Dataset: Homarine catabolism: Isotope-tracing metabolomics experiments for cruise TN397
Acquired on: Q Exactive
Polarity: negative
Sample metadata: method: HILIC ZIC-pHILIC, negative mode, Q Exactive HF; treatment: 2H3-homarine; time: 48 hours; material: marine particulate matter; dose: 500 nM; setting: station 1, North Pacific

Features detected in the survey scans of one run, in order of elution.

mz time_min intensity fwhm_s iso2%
221.1545 1.27 5.6e4 4 -
301.0482 1.29 2.1e5 7 -
120.9368 1.29 6.9e4 16 -
417.0231 1.29 6.3e4 7 -
112.0142 1.29 5.2e4 9 -
96.0192 1.29 4.3e4 7 -
85.9985 1.29 4.2e4 6 -
315.0641 1.32 2.1e5 7 -
287.0326 1.32 1.5e5 6 -
337.0154 1.32 1.0e5 7 -
203.0934 1.32 7.8e4 12 -
331.0588 1.32 6.4e4 7 -
274.0487 1.32 5.6e4 7 -
125.0711 1.32 5.5e4 8 -
168.9887 1.32 5.0e4 5 -
175.0619 1.33 3.1e5 5 -
293.1763 1.33 2.6e5 11 -
161.0825 1.33 2.1e5 6 -
173.0825 1.33 2.0e5 54 -
189.0777 1.33 1.7e5 10 -
237.0356 1.33 1.6e5 8 -
216.0891 1.33 1.3e5 14 -
158.0716 1.33 1.1e5 16 -
142.0402 1.33 9.5e4 12 -
174.0667 1.33 8.5e4 15 -
204.0885 1.33 8.5e4 49 -
152.0458 1.33 8.3e4 9 -
187.0733 1.33 8.2e4 5 -
122.0713 1.33 8.2e4 7 -
134.0589 1.33 7.8e4 9 -
121.0590 1.33 6.5e4 16 -
239.1287 1.33 6.2e4 6 -
101.0345 1.33 5.5e4 12 -
100.0029 1.33 5.0e4 7 -
313.1815 1.33 4.8e4 5 -
353.0101 1.35 1.2e5 6 -
273.0028 1.35 7.6e4 5 -
251.0514 1.35 6.7e4 5 -
265.0670 1.35 5.0e4 4 -
129.0296 1.35 4.4e4 7 -
185.1541 1.36 1.5e5 8 -
309.1713 1.36 6.7e4 10 -
117.0447 1.36 4.5e4 15 -
213.0888 1.38 1.0e5 8 -
84.0273 1.38 7.5e4 16 -
96.9413 1.38 5.6e4 29 -
179.0707 1.39 1.5e5 4 -
401.0883 1.39 1.4e5 9 -
203.0132 1.39 1.0e5 4 -
79.0290 1.39 9.6e4 14 -
227.2017 1.39 7.3e4 19 -
294.1793 1.39 7.3e4 6 -
215.1650 1.39 7.1e4 13 -
93.0276 1.39 5.8e4 28 -
90.9701 1.39 4.5e4 5 -
162.9816 1.41 3.9e5 5 -
118.9915 1.41 1.4e5 4 -
123.0189 1.41 7.0e4 28 -
213.1494 1.41 6.5e4 11 -
110.0237 1.41 6.2e4 25 -
187.1335 1.42 8.7e4 7 -
188.0573 1.44 6.0e4 27 -
173.1177 1.45 1.8e5 6 -
221.1546 1.45 6.6e4 9 -
226.9738 1.45 5.8e4 14 -
128.0344 1.45 4.7e4 11 -
221.0818 1.47 1.0e5 8 -
199.1336 1.47 6.9e4 4 -
93.0196 1.47 6.5e4 9 -
211.1338 1.47 6.2e4 7 -
191.0932 1.47 5.5e4 11 -
95.9750 1.47 4.8e4 16 -
61.9981 1.48 1.4e5 145 -
288.9977 1.48 1.2e5 7 -
112.0505 1.48 8.6e4 8 -
211.2776 1.48 5.5e4 13 -
147.0304 1.48 4.7e4 6 -
313.1450 1.50 9.4e4 13 -
96.9088 1.50 8.0e4 15 -
199.0975 1.50 7.7e4 5 -
177.0915 1.52 1.4e5 7 -
140.0456 1.52 6.1e4 10 -
196.0624 1.52 5.9e4 7 -
225.0073 1.53 2.9e5 7 -
208.9897 1.53 1.3e5 6 -
61.0271 1.53 1.2e5 23 -
115.0291 1.53 1.1e5 28 -
215.0097 1.53 5.1e4 9 -
230.1049 1.53 4.9e4 6 -
319.1400 1.55 4.2e5 7 -
185.1178 1.55 8.5e4 10 -
148.1124 1.55 8.2e4 24 -
159.1019 1.55 7.9e4 8 -
97.9632 1.55 5.8e4 16 -
205.1594 1.56 1.6e5 131 -
179.0344 1.56 1.5e5 5 -
375.1661 1.56 1.4e5 9 -
114.9352 1.56 8.0e4 34 -
141.0911 1.56 7.4e4 5 -
283.6374 1.56 7.0e4 11 -
283.6300 1.56 6.8e4 16 -
78.9177 1.56 4.9e4 5 -
166.9567 1.56 4.8e4 7 -
141.0006 1.58 1.6e5 22 -
311.1867 1.58 1.3e5 8 -
212.0175 1.58 6.5e4 16 -
155.0355 1.58 6.3e4 8 -
163.0757 1.59 8.5e4 12 -
214.9685 1.61 1.6e5 6 -
149.0825 1.61 4.9e4 5 -
123.9904 1.61 4.8e4 38 -
122.0349 1.62 3.0e5 20 -
159.0067 1.62 2.1e5 6 -
185.0822 1.62 1.2e5 4 -
165.0187 1.62 1.2e5 7 -
225.0891 1.62 9.9e4 13 -
242.1763 1.64 1.3e5 8 -
165.0403 1.64 9.0e4 9 -
139.0504 1.64 6.3e4 13 -
128.0343 1.64 6.0e4 19 -
176.0823 1.64 4.7e4 6 -
123.9459 1.64 4.4e4 8 -
197.0815 1.65 2.0e5 7 -
151.0392 1.65 1.2e5 11 -
143.0704 1.65 5.4e4 11 -
213.0736 1.67 1.9e5 17 -
329.1244 1.67 6.7e4 8 -
122.9664 1.67 6.6e4 9 -
72.9919 1.67 6.5e4 7 -
171.1020 1.69 2.7e5 14 -
160.9107 1.69 1.4e5 6 -
158.9110 1.70 1.5e5 9 -
145.0862 1.70 1.4e5 6 -
248.7663 1.70 8.4e4 8 -
227.0923 1.72 1.4e5 7 -
211.9118 1.72 9.8e4 8 -
235.1213 1.72 9.5e4 58 -
96.9086 1.72 9.5e4 21 -
336.3277 1.72 8.8e4 51 -
97.0089 1.72 8.4e4 13 -
89.0416 1.72 8.3e4 6 -
68.0242 1.72 7.7e4 6 -
228.0696 1.72 7.1e4 47 -
153.0914 1.72 5.7e4 8 -
115.0026 1.72 5.7e4 9 -
102.0549 1.73 2.0e5 272 -
112.9845 1.73 1.7e5 5 -
87.0189 1.73 7.0e4 14 -
143.0354 1.73 6.7e4 21 -
147.0838 1.73 6.5e4 5 -
212.2388 1.73 6.0e4 13 -
93.0193 1.73 5.7e4 15 -
116.9334 1.73 3.9e4 11 -
300.1819 1.76 1.4e5 9 -
112.0506 1.76 5.2e4 31 -
127.0754 1.76 4.7e4 9 -
109.0509 1.78 8.0e4 37 -
110.0237 1.78 7.5e4 27 -
115.0502 1.78 6.4e4 34 -
119.0434 1.78 4.6e4 9 -
66.0085 1.79 4.7e5 25 -
122.0349 1.79 3.4e5 13 -
135.0302 1.79 1.2e5 53 -
191.0933 1.79 9.6e4 20 -
138.0300 1.79 9.0e4 29 -
123.0189 1.79 8.6e4 43 -
146.0463 1.79 7.4e4 10 -
155.0351 1.79 7.2e4 4 -
125.0711 1.79 6.6e4 15 -
112.0393 1.79 6.0e4 15 -
100.0029 1.79 5.5e4 27 -
255.0875 1.81 3.7e5 7 -
94.0399 1.81 9.7e4 29 -
187.1333 1.81 7.9e4 11 -
375.1301 1.81 5.6e4 9 -
78.9177 1.81 4.6e4 6 -
196.9227 1.81 4.6e4 11 -
129.0547 1.82 3.1e5 12 -
224.9848 1.82 3.0e5 6 -
117.0190 1.82 8.3e4 10 -
152.0167 1.82 7.6e4 9 -
160.0836 1.82 6.1e4 8 -
111.0441 1.82 5.5e4 28 -
196.0625 1.82 4.8e4 8 -
147.0557 1.82 4.1e4 9 -
186.0779 1.84 3.2e5 44 -
199.0067 1.84 1.9e5 5 -
210.0783 1.84 9.2e4 12 -
122.0713 1.84 8.3e4 39 -
121.0590 1.84 6.8e4 11 -
110.0713 1.84 5.5e4 7 -
61.0359 1.85 1.3e5 38 -
154.0865 1.85 1.2e5 51 -
465.1980 1.85 7.9e4 11 -
201.0889 1.85 4.7e4 13 -
361.1147 1.85 4.0e4 7 -
137.0234 1.87 2.5e5 6 -
180.0330 1.87 2.1e5 5 -
183.1021 1.87 1.2e5 7 -
179.0344 1.87 1.1e5 12 -
